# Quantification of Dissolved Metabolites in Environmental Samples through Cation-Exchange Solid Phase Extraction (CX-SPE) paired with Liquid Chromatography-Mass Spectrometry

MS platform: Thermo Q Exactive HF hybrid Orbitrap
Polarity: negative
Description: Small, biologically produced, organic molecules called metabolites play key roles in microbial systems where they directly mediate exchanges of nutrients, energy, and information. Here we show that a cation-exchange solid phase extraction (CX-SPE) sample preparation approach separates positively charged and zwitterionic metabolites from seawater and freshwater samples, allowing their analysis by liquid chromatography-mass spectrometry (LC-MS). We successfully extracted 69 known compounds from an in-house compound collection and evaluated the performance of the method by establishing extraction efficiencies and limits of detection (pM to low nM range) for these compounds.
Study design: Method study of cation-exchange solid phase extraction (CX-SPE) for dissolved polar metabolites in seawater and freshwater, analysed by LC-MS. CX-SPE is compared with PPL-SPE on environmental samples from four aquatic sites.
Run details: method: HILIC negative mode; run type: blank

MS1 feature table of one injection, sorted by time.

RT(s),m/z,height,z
92,209.045,2.0e5,-
92,279.161,1.9e5,-
92,281.140,1.8e5,-
92,149.097,1.7e5,-
92,333.135,1.7e5,-
92,319.120,1.5e5,-
92,222.085,1.3e5,-
92,345.171,1.3e5,-
92,232.106,1.2e5,-
92,359.151,1.1e5,-
92,289.073,1.1e5,-
92,323.130,1.0e5,-
92,255.140,1.0e5,-
92,255.124,8.4e4,-
92,371.151,7.9e4,-
92,245.155,7.2e4,-
93,279.103,3.9e5,1
93,259.134,3.6e5,-
93,277.109,3.5e5,-
93,287.093,3.4e5,-
93,303.161,3.2e5,-
93,329.050,2.7e5,-
93,339.066,2.6e5,-
93,233.046,2.4e5,-
93,193.069,2.4e5,-
93,319.156,2.3e5,-
93,285.150,2.1e5,-
93,315.034,2.1e5,-
93,331.156,2.0e5,-
93,299.093,2.0e5,-
93,215.054,1.8e5,-
93,305.104,1.6e5,-
93,265.109,1.5e5,-
93,251.129,1.4e5,-
93,343.120,1.3e5,-
93,335.151,1.3e5,-
93,333.172,1.2e5,-
93,152.035,1.1e5,-
93,321.135,1.0e5,-
93,293.050,8.5e4,-
93,64.000,6.8e4,-
94,247.062,3.7e5,-
94,303.034,3.7e5,-
94,247.134,3.2e5,-
94,243.140,3.1e5,-
94,285.114,3.1e5,-
94,329.086,2.9e5,-
94,221.118,2.7e5,-
94,208.061,2.6e5,-
94,190.026,2.2e5,-
94,263.129,2.2e5,-
94,225.150,1.9e5,-
94,265.145,1.7e5,-
94,206.979,1.7e5,-
94,261.150,1.6e5,-
94,239.108,1.4e5,-
94,347.151,1.2e5,-
94,301.072,1.1e5,-
94,237.059,1.1e5,-
94,333.081,1.1e5,-
94,357.135,1.1e5,-
94,341.104,1.1e5,-
94,308.028,1.1e5,-
94,331.192,1.0e5,-
94,146.024,9.1e4,-
95,173.118,3.8e5,-
95,205.123,3.7e5,-
95,231.066,3.1e5,-
95,213.150,2.5e5,-
95,207.030,2.3e5,-
95,135.081,2.0e5,-
95,243.034,1.8e5,-
95,241.123,1.7e5,-
95,116.024,1.7e5,-
95,273.044,1.5e5,-
95,258.045,1.2e5,-
95,219.139,1.2e5,-
95,200.094,1.2e5,-
95,227.714,1.1e5,-
95,61.027,1.1e5,-
95,213.128,1.1e5,-
95,263.166,1.1e5,-
95,307.119,1.0e5,-
95,275.057,1.0e5,-
96,215.108,3.4e5,-
96,271.098,3.3e5,-
96,229.124,2.9e5,-
96,257.082,2.6e5,-
96,283.639,1.7e5,-
96,180.963,1.4e5,-
96,295.064,1.4e5,-
96,61.036,1.3e5,-
96,283.629,1.2e5,-
96,259.044,1.2e5,-
96,293.083,1.2e5,-
96,197.082,1.1e5,-
97,122.035,3.0e5,-
97,67.029,2.4e5,-
97,129.989,2.2e5,-
97,69.008,2.2e5,-
97,305.140,2.0e5,-
97,237.150,1.9e5,-
97,135.067,1.8e5,-
97,271.064,1.7e5,-
97,251.093,1.4e5,-
97,329.104,1.4e5,-
97,201.023,1.4e5,-
97,108.019,1.3e5,-
97,79.029,1.3e5,-
97,76.987,1.1e5,-
98,114.935,3.8e5,-
98,249.114,3.5e5,-
98,138.066,2.9e5,-
98,329.014,2.6e5,-
98,273.077,2.4e5,-
98,123.067,2.3e5,-
98,243.067,2.3e5,-
98,134.072,2.2e5,-
98,200.031,1.9e5,-
98,92.050,1.7e5,-
98,223.044,1.6e5,-
98,239.129,1.2e5,-
98,255.034,1.2e5,-
98,275.166,1.2e5,-
98,288.125,1.1e5,-
98,293.104,1.0e5,-
98,206.163,9.8e4,-
99,263.093,4.0e5,-
99,105.959,3.9e5,-
99,61.115,3.7e5,-
99,223.076,3.5e5,-
99,179.053,3.3e5,-
99,289.145,3.2e5,-
99,189.128,2.8e5,-
99,241.054,2.6e5,-
99,301.018,2.5e5,-
99,273.150,2.5e5,-
99,201.092,2.4e5,-
99,269.119,2.2e5,-
99,201.128,2.1e5,-
99,212.875,2.1e5,-
99,285.078,2.0e5,-
99,211.280,2.0e5,-
99,211.134,2.0e5,-
99,291.088,1.7e5,-
99,303.088,1.7e5,-
99,299.024,1.7e5,-
99,275.039,1.6e5,-
99,268.083,1.5e5,-
99,239.093,1.5e5,-
99,227.711,1.5e5,-
99,242.013,1.5e5,-
99,148.113,1.3e5,-
99,305.177,1.2e5,-
99,234.122,1.2e5,-
99,277.072,1.1e5,-
99,199.113,1.1e5,-
99,270.078,1.1e5,-
99,210.005,1.0e5,-
99,314.177,9.6e4,-
99,265.055,9.3e4,-
99,328.156,8.5e4,-
99,280.099,8.5e4,-
100,224.002,3.6e5,-
100,179.107,3.6e5,-
100,198.059,2.6e5,-
100,256.102,2.6e5,-
100,173.035,2.2e5,-
100,239.039,1.9e5,-
100,259.063,1.9e5,-
100,283.064,1.3e5,-
100,169.123,1.0e5,-
100,181.050,9.7e4,-
100,220.070,8.9e4,-
100,223.061,7.3e4,-
101,182.020,3.1e5,-
101,254.997,2.5e5,-
101,159.102,2.2e5,-
101,217.051,2.1e5,-
101,289.018,1.9e5,-
101,300.161,1.5e5,-
101,195.102,1.2e5,-
101,274.117,1.2e5,-
101,197.118,1.2e5,-
102,165.040,3.3e5,-
102,239.071,3.3e5,-
102,241.087,2.1e5,-
102,265.088,1.5e5,-
102,261.023,1.3e5,-
102,165.092,1.1e5,-
102,173.046,9.4e4,-
102,265.073,6.8e4,-
103,265.018,2.5e5,-
103,108.021,2.3e5,-
103,137.011,2.1e5,-
103,298.094,1.8e5,-
103,242.176,1.8e5,-
103,187.113,1.7e5,-
103,237.114,1.5e5,-
103,209.061,1.4e5,-
